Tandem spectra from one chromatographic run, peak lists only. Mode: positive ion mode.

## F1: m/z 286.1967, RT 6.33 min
mz: 119.074; 146.059; 147.070; 155.091; 161.045; 174.053; 175.064; 177.094; 186.055; 187.052; 188.072; 189.074; 190.080; 200.072; 201.083; 202.086; 214.090; 228.144; 232.166; 258.195; 272.197; 273.208; 284.048
RA: 64; 273; 194; 76; 100; 70; 1000; 85; 579; 73; 279; 124; 61; 200; 300; 118; 106; 58; 82; 76; 176; 248; 67

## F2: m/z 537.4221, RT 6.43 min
mz: 81.069; 146.013; 265.258; 267.130; 299.209; 309.236; 310.313; 369.212; 496.293; 497.301
RA: 426; 279; 382; 441; 353; 279; 397; 544; 1000; 588

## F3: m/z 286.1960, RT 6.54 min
mz: 117.058; 143.078; 146.062; 147.065; 158.058; 159.070; 172.074; 173.046; 174.060; 175.060; 176.069; 185.087; 186.057; 187.052; 188.072; 189.077; 200.090; 201.083; 202.090; 203.081; 213.102; 270.170; 284.198; 284.294
RA: 128; 189; 422; 167; 178; 172; 322; 195; 172; 772; 189; 111; 1000; 195; 778; 289; 133; 167; 144; 106; 150; 161; 106; 683

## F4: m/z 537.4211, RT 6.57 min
mz: 234.181; 266.287; 288.199; 322.077; 368.307; 369.219; 385.193; 415.762; 416.113; 461.329; 535.248; 535.480
RA: 964; 929; 964; 750; 786; 822; 1000; 857; 1000; 750; 750; 714

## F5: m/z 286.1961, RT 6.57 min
mz: 146.059; 147.068; 148.073; 159.013; 159.071; 174.053; 175.065; 176.060; 184.080; 186.056; 187.055; 188.076; 200.070; 216.109; 226.165; 240.238; 284.299
RA: 172; 260; 117; 106; 198; 319; 744; 117; 125; 1000; 249; 146; 223; 81; 103; 73; 176

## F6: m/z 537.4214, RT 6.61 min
mz: 81.069; 130.156; 260.166; 272.175; 312.304; 359.081; 447.336; 495.298; 496.309
RA: 1000; 935; 806; 677; 677; 613; 935; 516; 774

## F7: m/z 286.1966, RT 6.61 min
mz: 104.050; 146.067; 147.073; 159.070; 160.075; 168.093; 171.064; 174.053; 175.067; 176.068; 178.045; 184.068; 186.058; 187.057; 188.070; 189.080; 190.098; 200.077; 201.079; 202.087; 214.080; 228.144; 269.020; 271.135; 284.293
RA: 73; 109; 69; 165; 96; 69; 69; 125; 647; 116; 109; 112; 1000; 198; 393; 69; 63; 165; 63; 175; 66; 83; 63; 139; 317

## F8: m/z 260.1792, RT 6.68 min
mz: 133.052; 143.070; 146.067; 147.070; 175.065; 176.063; 186.057; 188.065; 189.080; 200.113; 225.131; 258.151; 258.257
RA: 87; 74; 228; 141; 1000; 116; 97; 64; 132; 74; 116; 180; 61

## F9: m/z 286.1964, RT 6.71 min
mz: 107.069; 130.075; 143.070; 146.061; 156.085; 159.066; 160.084; 172.083; 173.079; 174.058; 175.065; 176.073; 186.057; 187.061; 188.069; 189.168; 198.098; 200.068; 201.088; 202.090; 214.094; 268.169; 270.150; 284.309
RA: 75; 68; 83; 113; 61; 61; 45; 73; 57; 255; 1000; 64; 580; 61; 196; 87; 47; 73; 45; 64; 71; 47; 64; 78

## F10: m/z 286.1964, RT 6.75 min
mz: 146.064; 147.064; 159.067; 174.052; 175.066; 176.071; 183.063; 184.079; 186.059; 187.056; 188.070; 189.079; 198.089; 200.071; 201.078; 202.083; 207.115; 214.099; 228.105; 254.155; 269.908
RA: 118; 49; 129; 142; 477; 76; 62; 80; 1000; 229; 224; 49; 47; 31; 36; 58; 42; 42; 55; 51; 55

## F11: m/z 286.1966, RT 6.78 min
mz: 104.043; 117.072; 130.061; 132.046; 142.065; 146.062; 147.069; 159.071; 162.049; 174.053; 175.062; 177.008; 177.076; 184.878; 186.055; 187.060; 188.074; 189.076; 199.058; 200.076; 201.080; 202.087; 203.089; 214.080; 216.108; 270.180
RA: 48; 89; 62; 66; 48; 130; 53; 227; 48; 98; 785; 46; 66; 73; 1000; 60; 270; 80; 82; 110; 64; 128; 46; 66; 55; 57

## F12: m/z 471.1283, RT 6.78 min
mz: 83.084; 96.088; 102.095; 116.050; 123.113; 170.123; 172.115; 173.117; 175.063; 179.015; 250.066; 286.030; 286.188; 287.019; 288.046; 311.297; 312.297; 328.315; 368.349; 369.371; 388.149; 413.385; 468.442; 469.239; 469.382
RA: 114; 86; 69; 92; 67; 86; 1000; 94; 78; 58; 72; 75; 61; 69; 56; 211; 117; 119; 569; 142; 114; 94; 169; 81; 69

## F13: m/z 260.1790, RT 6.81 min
mz: 120.042; 146.051; 147.067; 175.064; 176.077; 188.070; 258.169
RA: 206; 142; 426; 1000; 199; 553; 234

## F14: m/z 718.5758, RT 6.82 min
mz: 83.090; 109.103; 149.133; 163.155; 201.042; 222.232; 240.245; 247.221; 248.236; 265.217; 270.160; 280.161; 282.284; 288.198; 308.291; 313.287; 319.246; 321.299; 339.287; 511.943; 519.498; 575.517; 576.537; 577.520; 578.524; 579.518; 580.538; 607.834
RA: 57; 75; 68; 65; 86; 57; 52; 60; 52; 49; 114; 109; 86; 57; 169; 107; 75; 65; 107; 49; 49; 75; 57; 1000; 278; 55; 55; 62

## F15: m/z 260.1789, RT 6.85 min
mz: 119.074; 130.061; 146.062; 147.064; 172.077; 173.079; 175.063; 176.077; 186.068; 188.077; 189.079; 204.099; 243.150; 245.119
RA: 129; 119; 95; 169; 249; 194; 1000; 114; 164; 90; 109; 119; 129; 90

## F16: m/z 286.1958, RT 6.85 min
mz: 89.067; 135.110; 146.059; 147.060; 159.068; 175.065; 176.068; 186.057; 187.062; 188.070; 189.077; 201.087; 202.089; 214.095; 216.099; 226.231; 284.337
RA: 99; 113; 219; 142; 58; 1000; 117; 821; 175; 693; 106; 91; 179; 120; 99; 80; 69

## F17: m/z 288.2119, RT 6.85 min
mz: 120.077; 146.062; 147.062; 148.068; 158.058; 159.065; 162.061; 173.079; 175.062; 176.066; 177.072; 184.070; 186.057; 187.060; 188.071; 189.074; 190.098; 198.089; 200.070; 202.083; 204.090; 226.126; 242.158; 248.035; 268.173; 272.186; 286.180
RA: 48; 96; 55; 64; 60; 62; 66; 37; 645; 103; 78; 46; 1000; 75; 281; 37; 37; 37; 50; 53; 48; 39; 48; 73; 34; 48; 862

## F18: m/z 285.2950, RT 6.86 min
mz: 118.067; 128.053; 142.065; 146.065; 147.075; 159.065; 174.053; 175.063; 176.060; 183.072; 186.057; 187.059; 188.068; 189.079; 190.071; 200.072; 201.078; 202.101; 203.086; 217.047; 230.131; 230.198; 244.171
RA: 87; 82; 82; 85; 123; 59; 77; 417; 85; 64; 1000; 87; 247; 75; 72; 216; 93; 77; 64; 75; 54; 54; 46

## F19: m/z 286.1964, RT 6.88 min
mz: 109.049; 131.074; 142.058; 146.059; 147.073; 159.069; 160.075; 161.053; 174.053; 174.882; 175.064; 176.067; 183.072; 184.080; 186.057; 188.068; 192.053; 199.104; 200.093; 201.085; 202.095; 203.090; 242.117; 251.146; 284.321
RA: 57; 68; 73; 381; 161; 120; 52; 45; 229; 29; 1000; 127; 77; 45; 970; 324; 68; 48; 50; 95; 66; 52; 84; 91; 66

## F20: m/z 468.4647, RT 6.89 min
mz: 81.069; 85.089; 102.089; 128.149; 172.112; 174.112; 286.027; 286.178; 311.297; 312.303; 328.318; 368.355; 369.352; 370.363; 420.322; 425.283; 427.296; 432.469; 449.332; 466.412
RA: 91; 72; 80; 66; 72; 55; 161; 97; 205; 58; 183; 1000; 152; 58; 78; 66; 50; 75; 55; 102

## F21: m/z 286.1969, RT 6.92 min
mz: 134.058; 145.105; 146.062; 147.070; 148.076; 159.071; 160.054; 174.075; 175.064; 176.073; 177.074; 177.178; 186.058; 187.063; 188.071; 189.081; 196.080; 198.093; 200.070; 201.072; 202.083; 203.090; 215.070; 233.907; 240.227; 284.144; 284.294
RA: 66; 40; 243; 94; 41; 173; 56; 56; 761; 43; 56; 58; 1000; 228; 397; 38; 51; 56; 38; 83; 130; 49; 56; 43; 53; 58; 64

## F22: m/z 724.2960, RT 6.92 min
mz: 184.117; 241.196; 274.124; 279.120; 311.121; 315.012; 317.108; 333.027; 335.027; 353.031; 360.047; 367.068; 379.070; 387.126; 393.050; 394.058; 399.077; 415.109; 433.106; 477.034; 494.145; 495.279; 551.336; 627.170; 628.166; 629.166; 637.274; 667.202; 668.198; 669.203; 683.234; 684.236; 685.226; 686.233; 687.232; 722.368
RA: 22; 50; 25; 35; 21; 22; 25; 25; 53; 22; 27; 27; 22; 22; 22; 25; 59; 27; 32; 23; 21; 25; 22; 51; 52; 21; 19; 109; 39; 43; 1000; 195; 255; 91; 34; 23

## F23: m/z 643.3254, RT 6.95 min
mz: 221.141; 260.165; 272.207; 375.184; 391.170; 393.329; 509.178; 512.203; 573.435
RA: 437; 1000; 541; 666; 437; 396; 437; 562; 541

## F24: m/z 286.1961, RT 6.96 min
mz: 134.097; 146.062; 147.070; 150.991; 158.066; 159.069; 162.058; 174.062; 175.062; 184.108; 185.115; 186.057; 187.065; 188.075; 189.080; 200.074; 201.069; 202.086; 213.084
RA: 85; 110; 318; 63; 65; 68; 80; 83; 632; 85; 60; 1000; 218; 198; 105; 183; 93; 213; 53

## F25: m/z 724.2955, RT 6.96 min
mz: 224.051; 226.961; 241.185; 253.100; 263.073; 286.183; 319.171; 333.033; 335.191; 350.175; 359.048; 367.072; 373.277; 377.063; 385.092; 415.111; 416.099; 417.124; 433.130; 434.859; 441.129; 549.218; 587.285; 611.139; 627.164; 628.163; 667.206; 668.200; 669.177; 683.233; 684.239; 685.229; 686.229; 703.678; 720.464; 721.354
RA: 42; 33; 67; 38; 43; 33; 35; 98; 35; 51; 95; 55; 41; 43; 36; 51; 32; 51; 104; 37; 32; 68; 35; 35; 62; 55; 174; 75; 67; 1000; 262; 436; 91; 32; 36; 57

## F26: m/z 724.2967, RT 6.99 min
mz: 239.054; 241.197; 253.080; 279.118; 311.010; 319.141; 333.037; 343.032; 359.034; 375.054; 378.059; 385.094; 399.074; 401.079; 415.110; 416.105; 417.098; 433.124; 465.322; 477.096; 494.142; 549.217; 579.536; 611.147; 627.161; 667.198; 668.193; 669.205; 670.210; 682.283; 683.234; 684.240; 685.232; 686.238; 703.248; 722.482
RA: 27; 62; 24; 49; 24; 42; 37; 27; 38; 28; 27; 27; 37; 25; 67; 32; 26; 85; 29; 29; 26; 46; 25; 31; 31; 172; 53; 72; 50; 26; 1000; 180; 280; 110; 27; 27

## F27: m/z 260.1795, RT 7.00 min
mz: 104.056; 146.067; 147.070; 162.058; 172.075; 175.061; 176.073; 186.067; 188.072; 189.098; 198.099; 198.206; 204.100; 217.160; 258.150
RA: 128; 256; 172; 101; 145; 1000; 150; 101; 300; 159; 88; 128; 92; 97; 141

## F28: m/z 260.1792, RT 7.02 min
mz: 146.059; 147.065; 158.067; 159.070; 161.054; 163.050; 172.075; 174.054; 175.064; 176.061; 186.056; 188.073; 189.080; 199.123; 246.182; 258.145
RA: 101; 281; 88; 123; 92; 162; 351; 158; 1000; 211; 276; 171; 167; 118; 83; 276

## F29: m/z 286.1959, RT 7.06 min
mz: 105.053; 120.105; 132.046; 146.063; 147.068; 158.066; 159.064; 162.049; 170.073; 173.079; 174.066; 175.065; 176.073; 184.087; 186.056; 187.065; 188.070; 189.074; 196.084; 198.098; 200.074; 201.086; 202.088; 212.070; 216.090; 226.126; 240.157; 266.183; 270.163
RA: 74; 49; 43; 183; 49; 70; 74; 51; 45; 66; 54; 1000; 121; 47; 566; 154; 325; 51; 43; 41; 74; 41; 144; 47; 41; 62; 33; 70; 56

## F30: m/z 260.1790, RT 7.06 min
mz: 119.080; 146.059; 147.070; 158.058; 159.058; 171.064; 174.058; 175.060; 176.064; 186.056; 188.071; 200.076; 258.140; 258.287
RA: 101; 132; 92; 104; 95; 58; 92; 1000; 193; 218; 227; 110; 55; 61

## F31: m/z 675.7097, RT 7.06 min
mz: 83.084; 95.085; 97.103; 100.070; 114.093; 125.098; 137.133; 139.113; 142.119; 149.135; 156.138; 163.151; 167.803; 170.155; 171.169; 184.170; 195.175; 198.186; 206.181; 209.222; 212.201; 225.226; 226.212; 237.263; 240.227; 247.241; 268.265; 279.266; 282.273; 303.306; 305.292; 321.317; 322.313; 338.342; 339.343; 340.364
RA: 87; 48; 59; 29; 49; 59; 33; 40; 28; 49; 48; 39; 26; 104; 25; 117; 95; 51; 25; 28; 94; 35; 57; 24; 71; 29; 63; 25; 40; 173; 26; 314; 42; 1000; 257; 35

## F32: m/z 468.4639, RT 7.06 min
mz: 102.096; 116.054; 172.116; 232.020; 234.034; 265.196; 267.265; 285.262; 287.052; 288.198; 311.289; 312.303; 328.326; 329.328; 351.392; 368.356; 369.357; 394.372; 406.418; 412.368; 465.356; 466.342
RA: 203; 161; 288; 92; 53; 63; 74; 77; 63; 135; 754; 90; 119; 63; 106; 1000; 121; 71; 63; 42; 50; 42

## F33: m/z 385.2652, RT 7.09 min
mz: 102.013; 103.018; 118.975; 120.969; 160.995; 161.990; 162.991; 172.116; 202.101; 231.098; 232.098; 273.122; 274.121; 275.116; 276.100; 342.158
RA: 152; 14; 53; 13; 621; 15; 20; 13; 11; 35; 15; 1000; 76; 46; 10; 15

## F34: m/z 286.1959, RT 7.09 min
mz: 130.061; 133.055; 146.061; 147.080; 159.068; 170.098; 172.076; 174.054; 175.064; 176.073; 177.076; 183.072; 186.055; 187.060; 188.072; 189.079; 198.105; 199.100; 200.073; 201.087; 202.085; 212.107; 228.153; 228.895; 231.128; 258.182
RA: 78; 58; 203; 67; 84; 45; 58; 149; 970; 65; 52; 45; 1000; 65; 254; 84; 78; 58; 86; 67; 112; 67; 47; 52; 60; 62

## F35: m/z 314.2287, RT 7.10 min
mz: 134.060; 146.059; 153.058; 175.066; 184.073; 188.076; 196.075; 215.088; 283.135; 297.337; 300.223; 312.191; 312.360
RA: 483; 724; 466; 1000; 414; 827; 379; 517; 500; 448; 466; 431; 569

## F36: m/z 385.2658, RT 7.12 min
mz: 102.013; 118.976; 160.996; 161.998; 162.992; 231.103; 273.123; 274.125; 275.120
RA: 200; 31; 678; 24; 40; 25; 1000; 156; 78

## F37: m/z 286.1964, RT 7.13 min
mz: 132.054; 142.066; 146.063; 147.070; 158.074; 162.066; 168.077; 170.057; 172.088; 174.056; 175.065; 176.064; 184.074; 186.056; 187.055; 188.070; 188.161; 198.081; 199.088; 200.076; 200.879; 202.086; 203.109; 216.109; 240.149; 240.228; 268.163
RA: 41; 54; 127; 93; 52; 34; 54; 64; 82; 91; 1000; 57; 54; 623; 50; 325; 41; 50; 54; 55; 23; 89; 38; 45; 46; 46; 39

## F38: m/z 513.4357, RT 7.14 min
mz: 165.049; 172.116; 257.142; 261.164; 286.190; 302.149; 315.115; 402.317; 443.328; 458.282; 471.128; 482.485; 510.359; 511.368
RA: 667; 537; 537; 463; 408; 445; 408; 352; 537; 426; 445; 389; 408; 1000

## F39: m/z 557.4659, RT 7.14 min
mz: 91.058; 164.150; 212.145; 274.188; 282.289; 289.206; 309.136; 353.152; 511.108; 513.349; 554.361
RA: 902; 683; 902; 732; 585; 707; 1000; 463; 463; 537; 1000

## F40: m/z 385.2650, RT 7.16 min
mz: 84.989; 95.091; 102.013; 111.122; 118.976; 120.966; 122.097; 123.092; 126.039; 156.141; 160.996; 161.994; 163.003; 231.099; 273.121; 274.124; 275.115; 279.096; 296.294; 304.302; 361.828; 366.913; 382.279; 383.279
RA: 19; 25; 312; 19; 23; 28; 26; 23; 36; 19; 523; 49; 37; 44; 1000; 95; 21; 22; 22; 29; 42; 42; 49; 23

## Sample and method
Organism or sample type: Pseudomonas aeruginosa
Mass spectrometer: microTOF LC
Study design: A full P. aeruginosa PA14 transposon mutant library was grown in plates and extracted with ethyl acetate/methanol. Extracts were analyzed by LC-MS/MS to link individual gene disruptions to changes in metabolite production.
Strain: PA14
Genotype: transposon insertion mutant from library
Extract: ethyl acetate/methanol
Dataset: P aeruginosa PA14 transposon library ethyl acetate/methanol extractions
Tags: proteomics
Repository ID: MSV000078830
